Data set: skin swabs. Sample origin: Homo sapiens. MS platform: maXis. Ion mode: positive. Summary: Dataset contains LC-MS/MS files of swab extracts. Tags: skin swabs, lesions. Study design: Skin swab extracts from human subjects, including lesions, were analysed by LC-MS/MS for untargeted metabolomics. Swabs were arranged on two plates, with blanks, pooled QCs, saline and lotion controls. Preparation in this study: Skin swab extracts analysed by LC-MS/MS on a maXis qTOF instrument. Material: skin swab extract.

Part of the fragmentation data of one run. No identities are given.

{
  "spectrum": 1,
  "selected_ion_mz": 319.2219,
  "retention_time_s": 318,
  "peaks": {"131.0908": 22, "147.1175": 12, "159.1185": 12, "163.1501": 14, "171.1281": 19, "191.1551": 13, "199.1504": 11, "201.1656": 27, "212.2022": 13, "214.0165": 13, "227.1818": 11, "227.8871": 12, "232.0451": 17, "243.1889": 10, "243.2184": 13, "245.1608": 14, "245.2377": 17, "257.2289": 27, "261.1474": 16, "265.1988": 12, "271.1986": 13, "271.2199": 10, "272.2083": 21, "273.2208": 100, "274.2290": 14, "275.2671": 15, "301.2169": 32, "303.2302": 19}
}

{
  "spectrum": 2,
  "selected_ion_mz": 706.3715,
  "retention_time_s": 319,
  "peaks": {"134.0891": 9, "147.0690": 12, "177.1126": 10, "178.1208": 10, "197.1238": 11, "212.2364": 18, "214.2448": 15, "218.0959": 9, "265.1665": 11, "288.1142": 10, "296.8559": 7, "337.2018": 9, "354.1883": 11, "359.2141": 7, "398.2880": 10, "437.1899": 17, "441.2041": 8, "441.2305": 7, "472.2517": 8, "538.2742": 11, "582.4709": 15, "623.0215": 9, "624.0534": 13, "626.4888": 19, "626.5438": 7, "627.4847": 17, "663.0574": 7, "706.3778": 100}
}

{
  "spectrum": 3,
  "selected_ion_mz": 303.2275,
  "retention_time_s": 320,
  "peaks": {"109.1001": 63, "111.0817": 36, "120.0661": 46, "121.1001": 74, "123.1136": 93, "135.1223": 41, "145.1042": 88, "149.1320": 37, "165.1263": 39, "173.1313": 38, "179.1044": 55, "187.1030": 39, "189.1278": 46, "193.1147": 53, "201.1841": 50, "202.1700": 35, "225.1593": 41, "227.1487": 38, "227.1788": 55, "244.2222": 54, "255.2081": 54, "257.1849": 42, "257.2246": 85, "283.2038": 52, "286.2205": 38, "287.1949": 38, "301.1742": 66, "301.2135": 100}
}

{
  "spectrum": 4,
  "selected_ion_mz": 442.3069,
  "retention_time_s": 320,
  "peaks": {"91.0530": 4, "154.9290": 4, "189.1588": 3, "235.1480": 5, "239.1794": 2, "242.1632": 5, "244.2328": 5, "272.1755": 5, "277.1031": 2, "293.1293": 3, "319.1282": 3, "319.2280": 5, "323.2715": 4, "326.1429": 3, "335.1060": 5, "335.1996": 3, "337.1389": 3, "348.0841": 4, "357.1356": 1, "357.2005": 4, "362.3338": 7, "379.1617": 2, "383.3022": 3, "405.2980": 2, "411.3260": 2, "427.3285": 3, "436.1463": 2, "442.3132": 100}
}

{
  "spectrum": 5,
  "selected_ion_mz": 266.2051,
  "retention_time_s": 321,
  "peaks": {"98.9864": 21, "226.2497": 10, "247.1724": 6, "266.2082": 100}
}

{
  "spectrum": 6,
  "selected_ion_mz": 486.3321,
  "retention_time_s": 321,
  "peaks": {"109.1008": 4, "113.1305": 2, "119.0823": 4, "133.0828": 3, "147.1015": 3, "173.0724": 2, "190.1307": 2, "191.1239": 3, "217.1053": 3, "231.1336": 3, "232.0850": 3, "244.2305": 3, "251.1481": 3, "277.1537": 3, "299.1685": 3, "305.1575": 3, "311.1346": 3, "336.2498": 2, "345.1297": 4, "380.2836": 2, "395.2947": 2, "403.0907": 2, "403.1972": 3, "413.2851": 3, "426.1483": 2, "471.3072": 2, "483.2999": 3, "486.3386": 100}
}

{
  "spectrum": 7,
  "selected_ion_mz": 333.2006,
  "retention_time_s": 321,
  "peaks": {"150.1125": 7, "171.0785": 6, "171.1132": 8, "171.1370": 6, "173.0914": 13, "173.1304": 7, "175.1080": 6, "185.1340": 6, "187.1088": 11, "189.1283": 27, "213.1249": 16, "226.1265": 7, "226.2151": 70, "227.2209": 19, "231.1370": 11, "241.2011": 12, "243.1730": 22, "259.1401": 7, "259.2115": 9, "260.1459": 6, "269.1879": 22, "271.2024": 11, "279.2321": 6, "287.2004": 100, "288.2047": 34, "289.2264": 13, "315.1953": 13, "317.2041": 9}
}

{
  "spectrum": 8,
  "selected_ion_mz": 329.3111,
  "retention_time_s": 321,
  "peaks": {"121.0114": 7, "150.1162": 7, "184.0930": 12, "190.8491": 6, "211.0987": 8, "235.2098": 8, "268.2154": 4, "268.2644": 100, "270.7124": 1, "277.2192": 7, "283.1620": 4, "286.2845": 9, "312.2677": 7, "314.2659": 6, "327.3409": 8}
}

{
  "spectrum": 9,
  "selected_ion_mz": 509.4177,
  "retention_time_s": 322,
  "peaks": {"164.9178": 7, "187.1074": 8, "215.1766": 10, "226.2155": 9, "228.1160": 10, "252.2283": 12, "266.2043": 24, "270.2409": 16, "271.2419": 12, "299.2010": 7, "314.2633": 30, "315.2693": 17, "321.0999": 9, "326.2181": 10, "358.2947": 100, "359.2993": 18, "371.1246": 8, "402.2669": 9, "402.3215": 69, "403.3232": 26, "446.3488": 15, "448.2321": 11, "453.0170": 8, "464.3718": 10, "471.2929": 9, "490.3781": 31, "491.3658": 9, "492.3127": 9}
}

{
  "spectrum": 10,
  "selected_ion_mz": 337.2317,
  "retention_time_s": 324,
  "peaks": {"109.1011": 18, "119.0860": 5, "126.1035": 6, "171.1139": 7, "189.1646": 8, "193.1211": 31, "194.1198": 6, "199.1470": 10, "211.1528": 5, "213.1722": 7, "245.2285": 14, "255.2115": 32, "256.2287": 4, "261.1838": 4, "271.2044": 9, "272.2108": 5, "273.2223": 31, "274.2332": 9, "291.2300": 24, "292.2383": 9, "301.2156": 65, "302.2188": 10, "317.2083": 9, "317.7036": 5, "319.2282": 100, "320.2298": 22, "321.2261": 7, "335.2207": 5}
}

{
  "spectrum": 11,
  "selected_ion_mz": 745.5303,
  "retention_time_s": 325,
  "peaks": {"113.0621": 19, "175.1029": 20, "193.0426": 14, "203.1053": 14, "208.8482": 14, "226.2207": 18, "249.1685": 14, "284.9088": 15, "358.2898": 21, "359.2953": 19, "372.2046": 16, "402.3181": 43, "446.3486": 59, "447.3565": 19, "465.2662": 15, "490.3764": 33, "491.3633": 18, "504.3466": 13, "534.4038": 17, "535.3939": 19, "547.3437": 20, "578.4185": 31, "579.4269": 21, "599.2386": 14, "662.4264": 17, "728.5145": 100, "741.3992": 14, "743.3881": 18}
}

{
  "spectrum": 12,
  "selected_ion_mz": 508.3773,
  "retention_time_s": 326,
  "peaks": {"89.0614": 12, "105.0943": 7, "160.1005": 6, "177.1121": 5, "184.0746": 6, "193.0448": 7, "197.1324": 8, "203.1802": 7, "205.1417": 8, "219.0671": 6, "226.2170": 100, "227.1924": 7, "227.2202": 15, "241.1390": 5, "261.1330": 7, "265.2019": 6, "271.2360": 7, "349.1777": 5, "376.2582": 7, "408.7577": 8, "420.3264": 6, "427.2293": 5, "429.2694": 7, "464.3524": 31, "465.3725": 5, "472.3207": 9, "506.3165": 11, "508.3816": 74}
}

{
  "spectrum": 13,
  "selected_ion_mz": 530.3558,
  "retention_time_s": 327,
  "peaks": {"87.0492": 99, "89.0548": 93, "191.1313": 52, "215.0902": 79, "215.1740": 46, "226.0866": 90, "228.1143": 75, "232.1514": 92, "254.2444": 77, "265.8921": 83, "314.1596": 90, "325.2748": 74, "326.0832": 63, "327.1884": 100, "343.1899": 52, "365.2517": 69, "395.2659": 74, "405.0804": 67, "409.2757": 74, "445.1649": 51, "449.2781": 78, "479.2978": 61, "481.2854": 50, "492.2892": 51, "515.3696": 66, "527.2087": 44, "527.8171": 56, "528.3575": 67}
}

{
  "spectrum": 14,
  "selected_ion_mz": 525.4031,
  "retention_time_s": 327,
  "peaks": {"89.0622": 44, "95.0066": 31, "99.0805": 35, "133.0905": 71, "137.1015": 37, "164.9216": 32, "171.1006": 50, "209.1284": 49, "218.9856": 39, "219.1739": 44, "226.2156": 100, "227.2216": 62, "228.1235": 34, "229.8579": 48, "230.1287": 43, "279.8250": 36, "301.0954": 44, "307.2047": 37, "322.2372": 33, "340.7260": 60, "393.3218": 31, "414.3401": 36, "482.2882": 39, "490.1254": 35, "491.7915": 52, "503.2982": 41, "508.3834": 54, "523.2294": 41}
}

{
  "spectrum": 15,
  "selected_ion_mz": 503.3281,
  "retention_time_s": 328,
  "peaks": {"133.0856": 4, "159.1188": 4, "163.1497": 6, "187.1518": 16, "189.1623": 11, "201.1637": 8, "203.1793": 12, "221.1580": 6, "235.1761": 4, "247.1688": 7, "255.2081": 4, "261.1825": 4, "291.2119": 4, "319.2382": 4, "375.3050": 8, "393.3167": 20, "394.3228": 8, "397.2997": 4, "411.3269": 36, "412.3282": 15, "413.3454": 4, "421.2978": 4, "439.3214": 21, "440.3255": 7, "457.3305": 100, "458.3366": 24, "469.3008": 4, "485.3247": 11}
}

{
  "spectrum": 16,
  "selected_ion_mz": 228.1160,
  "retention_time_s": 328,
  "peaks": {"135.1130": 54, "186.9585": 100, "197.1064": 72, "203.9737": 70}
}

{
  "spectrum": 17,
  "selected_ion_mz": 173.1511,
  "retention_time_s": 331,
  "peaks": {"90.9064": 13, "96.0902": 8, "102.0557": 11, "103.0734": 9, "125.9657": 9, "131.9310": 13, "132.0017": 8, "149.9365": 9, "173.1537": 100}
}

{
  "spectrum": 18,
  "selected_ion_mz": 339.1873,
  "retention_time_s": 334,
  "peaks": {"81.0656": 3, "95.0842": 2, "155.1811": 2, "194.1196": 2, "201.1589": 2, "212.0384": 1, "275.1949": 2, "283.2667": 2, "293.2029": 2, "295.1898": 2, "299.1871": 2, "301.2097": 2, "303.2283": 8, "305.2502": 2, "318.1707": 2, "319.2316": 3, "320.2346": 2, "321.1841": 66, "321.2396": 3, "321.3624": 2, "322.1859": 14, "322.2472": 3, "323.2107": 3, "324.1883": 3, "337.0701": 2, "337.1674": 3, "337.1986": 2, "339.1918": 100}
}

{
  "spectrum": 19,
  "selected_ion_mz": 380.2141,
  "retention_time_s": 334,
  "peaks": {"185.1320": 4, "191.1319": 15, "201.1235": 12, "201.1660": 19, "233.0670": 19, "239.1641": 23, "245.1419": 12, "258.1908": 12, "265.1034": 22, "271.2138": 18, "275.2084": 15, "281.1536": 16, "317.2245": 18, "319.2268": 39, "321.1849": 46, "322.2757": 13, "323.1864": 12, "328.1843": 16, "328.6984": 7, "331.0553": 17, "335.1516": 18, "339.1919": 100, "340.1984": 45, "362.2144": 13, "378.2153": 12, "378.2496": 15}
}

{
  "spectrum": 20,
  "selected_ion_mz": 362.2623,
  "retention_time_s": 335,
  "peaks": {"105.0664": 15, "135.1141": 15, "148.1285": 15, "201.1624": 19, "257.2231": 20, "258.2283": 14, "271.1952": 11, "275.2396": 11, "283.2256": 13, "286.2268": 12, "299.2068": 23, "301.2068": 17, "302.2207": 10, "303.2345": 60, "317.2113": 26, "319.9865": 11, "321.2421": 46, "322.2005": 13, "324.2185": 11, "336.1851": 14, "342.2229": 12, "343.2166": 12, "343.2708": 14, "344.1848": 13, "345.1582": 13, "360.2231": 29, "360.2492": 13, "362.2636": 100}
}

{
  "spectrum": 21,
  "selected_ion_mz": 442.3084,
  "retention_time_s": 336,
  "peaks": {"127.0457": 11, "131.0741": 8, "158.1076": 8, "167.1058": 10, "191.1804": 6, "225.1054": 7, "256.2261": 9, "275.1121": 8, "281.1807": 7, "293.1021": 8, "307.1612": 9, "320.1896": 7, "323.2184": 8, "334.1819": 6, "337.2278": 7, "339.1720": 7, "344.1229": 8, "367.7957": 7, "380.1927": 7, "380.7804": 7, "403.8429": 7, "408.3728": 9, "423.3329": 31, "424.3328": 13, "434.2773": 8, "439.7728": 10, "440.3556": 12, "442.3126": 100}
}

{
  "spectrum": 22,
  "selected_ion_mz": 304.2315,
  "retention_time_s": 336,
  "peaks": {"93.0650": 12, "96.0885": 13, "107.0850": 24, "107.9662": 11, "109.1008": 10, "124.1214": 11, "133.1029": 12, "139.1069": 9, "147.0838": 15, "147.1181": 21, "149.1304": 14, "167.1017": 12, "179.1086": 18, "185.1284": 16, "195.0819": 11, "205.1198": 10, "210.1395": 15, "213.1640": 11, "219.1466": 13, "225.1671": 12, "226.1167": 10, "243.1846": 9, "244.1804": 9, "250.1851": 12, "257.2251": 100, "267.1747": 10, "302.2071": 16, "304.2348": 43}
}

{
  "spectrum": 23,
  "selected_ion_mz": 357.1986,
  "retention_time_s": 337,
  "peaks": {"107.0727": 100, "119.9475": 5, "130.0468": 6, "134.1207": 20, "155.1051": 12, "162.9478": 8, "180.2198": 5, "187.0268": 49, "192.1207": 12, "204.0986": 16, "226.2189": 10, "228.1172": 22, "229.0523": 26, "250.9902": 6, "254.1172": 18, "261.2474": 37, "275.2593": 16, "276.2674": 15, "278.2643": 10, "303.2150": 16, "304.2434": 17, "339.2309": 9, "341.1945": 51, "355.1879": 28}
}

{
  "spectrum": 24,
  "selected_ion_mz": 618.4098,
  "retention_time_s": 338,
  "peaks": {"89.0621": 2, "133.0882": 3, "147.1320": 1, "177.1100": 2, "241.1740": 1, "275.1701": 3, "281.1976": 1, "286.2351": 1, "291.9417": 2, "311.1971": 1, "329.2253": 1, "337.1019": 2, "341.2057": 1, "385.1863": 1, "413.2613": 1, "493.0009": 1, "547.4077": 2, "558.0522": 2, "564.3484": 1, "571.3452": 1, "591.3696": 1, "591.5587": 1, "599.8720": 1, "600.3386": 1, "615.3973": 2, "616.3915": 2, "616.4553": 1, "618.4187": 100}
}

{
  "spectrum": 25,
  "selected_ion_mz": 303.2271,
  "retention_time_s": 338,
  "peaks": {"79.0571": 13, "106.0731": 10, "107.0962": 9, "145.1053": 12, "147.1268": 11, "164.1556": 14, "171.1278": 9, "181.1253": 11, "185.1896": 11, "187.1490": 16, "191.1456": 9, "193.1229": 38, "194.1273": 14, "199.1730": 10, "203.1798": 13, "211.1311": 11, "219.9539": 14, "241.2038": 14, "252.1583": 12, "255.2106": 35, "256.2134": 21, "257.2224": 29, "285.1902": 29, "286.1910": 9, "287.2039": 15, "301.2165": 14, "301.2706": 10, "303.2315": 100}
}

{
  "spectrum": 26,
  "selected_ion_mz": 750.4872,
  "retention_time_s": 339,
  "peaks": {"151.1128": 11, "221.1444": 7, "228.1200": 8, "254.2494": 8, "283.2187": 6, "299.1893": 7, "325.1378": 6, "331.1692": 6, "353.2289": 8, "357.1459": 7, "379.1318": 6, "385.1591": 28, "426.2163": 6, "437.0920": 7, "473.3540": 6, "479.2747": 9, "495.2966": 6, "495.3249": 7, "533.7936": 6, "558.7585": 8, "613.3337": 6, "662.4480": 10, "695.0717": 8, "708.0083": 7, "733.4068": 6, "747.5247": 9, "748.5294": 14, "750.4964": 100}
}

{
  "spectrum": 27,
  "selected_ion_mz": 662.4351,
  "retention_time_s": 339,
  "peaks": {"147.1005": 7, "205.1551": 6, "230.2019": 6, "253.1315": 5, "279.8218": 8, "289.1971": 4, "323.0909": 4, "331.2269": 5, "339.2074": 6, "341.2446": 6, "347.2271": 5, "349.1845": 5, "376.1660": 5, "399.2306": 7, "431.1548": 4, "435.2439": 5, "482.2539": 5, "515.2163": 7, "515.3456": 5, "583.0663": 7, "586.0068": 7, "600.8305": 6, "611.3054": 4, "659.4297": 8, "659.9028": 5, "660.4871": 10, "660.7905": 7, "662.4431": 100}
}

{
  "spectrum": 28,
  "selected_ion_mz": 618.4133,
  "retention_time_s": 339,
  "peaks": {"103.0780": 62, "143.1037": 50, "161.0113": 34, "177.1160": 46, "183.1463": 64, "192.1320": 37, "193.0494": 40, "228.1224": 68, "249.9688": 35, "255.0976": 39, "265.9275": 60, "287.2354": 33, "287.9540": 31, "331.9636": 54, "353.1204": 32, "377.1183": 42, "385.1835": 39, "393.2049": 37, "416.9611": 47, "459.5184": 48, "479.2813": 38, "508.5712": 35, "521.1830": 31, "540.0059": 100, "588.2667": 39, "601.8398": 40, "616.4589": 74, "616.8594": 47}
}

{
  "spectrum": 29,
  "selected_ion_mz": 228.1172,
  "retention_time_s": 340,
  "peaks": {"132.9072": 12, "154.9981": 55, "186.9552": 100}
}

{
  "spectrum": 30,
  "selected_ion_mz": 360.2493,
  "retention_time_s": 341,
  "peaks": {"132.1122": 27, "185.1307": 37, "187.1115": 85, "199.0824": 19, "209.1369": 27, "211.1389": 28, "214.1794": 31, "215.1774": 18, "255.2423": 44, "256.1264": 9, "256.8423": 7, "257.1607": 31, "283.2259": 36, "302.2191": 32, "315.1949": 100, "316.1769": 20, "316.1997": 24, "316.7026": 9, "318.2978": 35, "318.3426": 19, "319.2994": 22, "337.0769": 31, "339.2110": 15, "344.2803": 18, "358.2275": 33, "360.2506": 81}
}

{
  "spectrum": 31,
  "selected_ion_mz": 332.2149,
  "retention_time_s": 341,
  "peaks": {"168.8658": 1, "171.0818": 3, "171.9683": 1, "172.0949": 3, "175.1530": 2, "179.0863": 2, "187.1122": 29, "188.1135": 3, "200.1121": 2, "209.1297": 4, "223.0640": 2, "225.1559": 2, "227.0892": 2, "239.1905": 1, "256.1425": 2, "267.1998": 2, "269.1637": 2, "269.1897": 6, "270.1924": 3, "283.1991": 2, "285.2428": 2, "295.1683": 2, "315.1961": 100, "316.2009": 20, "317.2034": 4, "320.0606": 2, "320.1541": 2, "330.2087": 2}
}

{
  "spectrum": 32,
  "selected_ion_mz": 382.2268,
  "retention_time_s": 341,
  "peaks": {"155.0826": 6, "177.0327": 11, "187.1140": 10, "199.1383": 11, "217.1162": 6, "226.0675": 8, "272.2294": 5, "273.2185": 7, "274.2223": 7, "295.1971": 6, "296.1540": 5, "297.0937": 9, "315.2021": 7, "316.2133": 10, "317.2014": 4, "320.3368": 7, "325.2031": 6, "339.1858": 4, "341.1206": 6, "341.2110": 100, "342.2082": 41, "343.2215": 4, "343.6729": 7, "360.1347": 6, "365.3092": 8, "371.2275": 8, "380.2055": 6, "382.2279": 31}
}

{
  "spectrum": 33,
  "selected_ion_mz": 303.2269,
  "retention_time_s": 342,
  "peaks": {"107.0932": 24, "109.1031": 49, "123.1189": 34, "135.1154": 16, "149.1393": 69, "151.0972": 20, "151.1106": 18, "161.1360": 16, "167.1111": 35, "173.1375": 17, "174.1352": 30, "179.1118": 28, "180.1084": 16, "183.1172": 19, "186.1366": 17, "193.1210": 78, "201.1632": 52, "205.1259": 46, "206.1236": 16, "215.1773": 54, "241.2374": 22, "257.2257": 100, "258.2290": 45, "259.1568": 16, "267.2115": 22, "269.1006": 16, "285.2261": 29, "301.2166": 28}
}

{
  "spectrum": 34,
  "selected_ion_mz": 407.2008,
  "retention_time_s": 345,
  "peaks": {"135.1201": 5, "163.1145": 6, "169.1023": 6, "184.9516": 7, "187.9923": 6, "197.1962": 8, "217.1842": 8, "242.9560": 2, "243.1433": 6, "255.2365": 7, "297.2050": 7, "299.1943": 6, "327.2505": 100, "328.2594": 30, "328.7039": 3, "328.9696": 2, "329.2522": 4, "362.3235": 6, "365.1220": 8, "365.2695": 7, "370.2361": 6, "401.2259": 5, "405.1806": 5}
}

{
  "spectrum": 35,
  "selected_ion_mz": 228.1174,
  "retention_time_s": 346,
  "peaks": {"146.9750": 67, "166.1356": 92, "184.1845": 89, "186.9852": 80, "188.0029": 75, "189.0020": 100, "189.2093": 19, "189.9969": 74}
}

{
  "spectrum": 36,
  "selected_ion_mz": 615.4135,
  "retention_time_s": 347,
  "peaks": {"87.0476": 29, "131.0709": 30, "133.0839": 45, "169.1121": 42, "177.1059": 24, "207.1183": 24, "219.1465": 24, "247.1919": 24, "259.2210": 34, "291.1565": 35, "297.2129": 45, "339.1928": 100, "341.2058": 30, "342.4078": 24, "367.9909": 26, "407.0552": 29, "489.8465": 33, "491.3602": 28, "513.3476": 35, "537.1058": 26, "547.0387": 24, "551.3355": 24, "554.3062": 26, "556.4310": 28, "557.3539": 28, "588.9190": 26, "595.4595": 26, "615.4160": 26}
}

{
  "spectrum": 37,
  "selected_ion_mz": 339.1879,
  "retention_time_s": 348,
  "peaks": {"113.0999": 16, "143.0092": 11, "165.1267": 13, "201.0596": 11, "201.1572": 11, "215.1722": 12, "233.1021": 7, "233.1971": 12, "255.1026": 9, "269.1482": 11, "276.2427": 7, "294.0840": 9, "295.2039": 9, "298.0639": 8, "303.2300": 6, "304.2468": 11, "320.2419": 16, "321.1777": 7, "321.2562": 12, "323.2151": 9, "337.2958": 9, "339.1923": 100}
}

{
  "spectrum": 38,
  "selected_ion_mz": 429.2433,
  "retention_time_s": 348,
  "peaks": {"89.0651": 5, "131.0795": 4, "133.0879": 18, "133.1289": 4, "135.1150": 4, "145.1041": 6, "177.1110": 4, "195.0923": 3, "195.1224": 19, "206.1633": 3, "228.1862": 4, "229.1195": 3, "233.1945": 4, "243.1663": 4, "246.0457": 3, "275.2316": 4, "349.1383": 7, "349.2955": 100, "350.3037": 14, "351.2961": 6, "352.3008": 4, "355.1876": 3, "366.1448": 5, "367.0926": 5, "382.3336": 4, "390.1748": 3, "411.2867": 7, "429.2377": 4}
}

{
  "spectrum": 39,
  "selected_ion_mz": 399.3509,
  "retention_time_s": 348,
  "peaks": {"109.1039": 3, "151.1012": 3, "176.1542": 3, "209.0873": 2, "239.1291": 3, "251.1467": 2, "260.1538": 3, "275.1503": 3, "277.0757": 2, "296.2425": 2, "296.2935": 100, "297.2980": 19, "297.3523": 2, "305.2653": 2, "341.2140": 2, "355.1424": 2, "359.1666": 2, "365.2028": 2, "367.2348": 3, "373.1505": 2, "378.1572": 3, "378.1860": 2, "379.3126": 4, "380.2049": 2, "382.3001": 2, "384.1352": 2, "397.3165": 3, "399.3561": 26}
}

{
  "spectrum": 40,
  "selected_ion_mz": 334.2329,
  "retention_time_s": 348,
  "peaks": {"84.0866": 32, "147.1167": 24, "151.1113": 21, "159.0791": 21, "167.1417": 23, "179.1083": 23, "183.1723": 47, "208.1208": 30, "215.1380": 31, "217.1895": 25, "227.1767": 25, "230.1575": 22, "245.0865": 25, "253.2086": 86, "255.2136": 36, "257.2094": 100, "271.2043": 27, "273.2394": 21, "275.2229": 23, "283.1094": 37, "290.2238": 24, "293.1699": 31, "297.1841": 21, "299.1978": 93, "301.2182": 73, "315.1907": 45, "317.1720": 21, "317.2028": 42}
}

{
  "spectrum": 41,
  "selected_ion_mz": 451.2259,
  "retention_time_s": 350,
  "peaks": {"116.8911": 3, "155.0871": 3, "188.1617": 4, "189.1319": 3, "222.0592": 3, "245.2151": 3, "257.2111": 4, "275.1467": 3, "293.2038": 4, "303.1282": 4, "307.6862": 4, "316.6994": 4, "318.2805": 4, "319.2270": 11, "325.1961": 4, "325.7043": 6, "327.1636": 4, "327.2012": 3, "337.2130": 4, "345.2531": 3, "357.1662": 4, "371.2247": 3, "371.2768": 100, "372.2774": 33, "434.1563": 4, "436.2890": 4, "449.2546": 4, "451.2277": 5}
}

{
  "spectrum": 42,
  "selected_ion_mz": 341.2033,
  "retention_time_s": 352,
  "peaks": {"109.0989": 11, "113.9619": 9, "143.0143": 10, "154.0106": 2, "173.1321": 7, "207.1318": 7, "208.9462": 10, "232.2086": 2, "241.2028": 12, "251.0133": 2, "260.9494": 3, "264.7942": 2, "267.2059": 6, "281.2430": 9, "322.2369": 9, "323.1978": 100, "324.1983": 15, "326.8917": 3, "331.0847": 2, "338.8782": 8, "339.1895": 16, "339.2659": 6}
}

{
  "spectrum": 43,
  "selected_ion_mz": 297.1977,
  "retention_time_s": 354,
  "peaks": {"109.0623": 66, "183.8656": 18, "201.1843": 80, "213.1536": 77, "217.1571": 70, "223.2059": 61, "225.1273": 100, "251.2029": 53, "257.2466": 82, "281.1856": 65, "281.2419": 45, "281.2742": 42, "295.0854": 90, "295.1782": 78, "295.6787": 84}
}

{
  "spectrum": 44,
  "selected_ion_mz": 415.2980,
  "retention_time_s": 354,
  "peaks": {"93.0705": 8, "166.1323": 4, "185.1915": 6, "189.1662": 6, "227.1936": 6, "235.1703": 4, "236.1310": 6, "242.1592": 5, "261.1387": 6, "285.1745": 5, "295.0599": 8, "301.2189": 10, "315.2231": 5, "319.2980": 7, "320.2639": 6, "334.3202": 5, "352.1738": 7, "358.0526": 5, "358.2947": 4, "375.1418": 6, "377.1263": 4, "387.1654": 5, "389.2448": 4, "399.3217": 5, "413.2282": 4, "413.2962": 7, "413.3267": 13, "415.3027": 100}
}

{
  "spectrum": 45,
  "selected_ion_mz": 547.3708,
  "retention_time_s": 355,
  "peaks": {"89.0608": 8, "133.0795": 9, "147.0822": 4, "174.1097": 8, "197.2176": 4, "219.1797": 5, "226.1060": 6, "228.1198": 100, "229.1181": 4, "229.1422": 4, "265.1640": 5, "273.2259": 5, "333.7086": 5, "341.2081": 7, "380.2736": 7, "400.1613": 5, "429.3420": 5, "437.2280": 5, "468.3819": 7, "489.2108": 5, "498.7792": 7, "503.0877": 4, "521.0559": 4, "524.8157": 5, "529.3840": 4, "530.3126": 5, "536.2951": 6, "545.3421": 7}
}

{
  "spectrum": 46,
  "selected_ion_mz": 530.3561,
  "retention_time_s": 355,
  "peaks": {"87.0817": 44, "89.0648": 46, "133.0873": 100, "134.0873": 75, "190.1206": 54, "215.0232": 49, "221.1356": 84, "222.1420": 48, "227.1882": 55, "228.1698": 50, "251.1974": 43, "259.2275": 42, "319.2252": 79, "336.6934": 67, "349.1827": 53, "383.1978": 50, "387.1529": 53, "394.1256": 42, "421.2542": 54, "451.3767": 41, "452.3599": 43, "454.3688": 45, "486.3065": 47, "495.3428": 41, "512.8477": 65, "527.2708": 43, "527.3425": 81, "528.3065": 42}
}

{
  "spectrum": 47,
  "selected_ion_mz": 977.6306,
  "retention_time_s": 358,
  "peaks": {"113.0596": 1, "241.1834": 1, "280.1647": 1, "319.2246": 3, "320.2265": 1, "339.1591": 1, "339.2038": 1, "340.1445": 2, "341.1206": 1, "341.1544": 1, "341.2091": 100, "342.2119": 21, "343.2152": 2, "380.1784": 1, "382.2355": 4, "383.2356": 2, "391.2039": 1, "397.0485": 1, "497.3521": 2, "532.2713": 1, "587.6930": 1, "657.4395": 1, "659.3330": 1, "659.4299": 29, "660.4274": 12, "661.4334": 4, "812.2360": 1}
}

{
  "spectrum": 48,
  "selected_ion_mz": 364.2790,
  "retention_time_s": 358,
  "peaks": {"155.0086": 12, "166.8937": 25, "191.1052": 25, "191.1759": 16, "193.1229": 15, "195.1772": 18, "219.0189": 34, "245.2288": 13, "249.2627": 23, "254.2427": 9, "255.2069": 19, "257.2175": 11, "259.1704": 21, "273.2058": 26, "319.2263": 100, "320.2338": 19, "320.3312": 10, "320.6565": 5, "321.2323": 24, "323.2207": 16, "329.1553": 17, "331.8701": 11, "336.2178": 12, "348.1972": 17, "362.2037": 16}
}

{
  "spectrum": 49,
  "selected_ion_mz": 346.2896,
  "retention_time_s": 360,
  "peaks": {"212.2383": 6, "213.2374": 1, "230.2465": 1, "240.2320": 100, "241.2364": 18, "318.2987": 5, "319.3030": 2, "346.2946": 43}
}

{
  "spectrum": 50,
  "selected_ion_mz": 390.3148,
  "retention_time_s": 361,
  "peaks": {"212.2417": 6, "240.2315": 100, "241.2345": 13, "242.2412": 1, "311.2578": 1, "346.2986": 2, "362.3265": 6, "363.3295": 1, "390.3206": 57}
}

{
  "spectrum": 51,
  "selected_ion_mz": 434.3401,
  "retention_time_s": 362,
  "peaks": {"202.0174": 1, "212.2370": 6, "223.1356": 1, "228.1200": 3, "240.2322": 100, "241.2333": 17, "297.2459": 1, "313.1851": 1, "345.1255": 1, "355.2798": 4, "356.2791": 1, "390.3240": 2, "391.3291": 2, "393.1528": 1, "395.1989": 1, "406.3571": 4, "434.3464": 44}
}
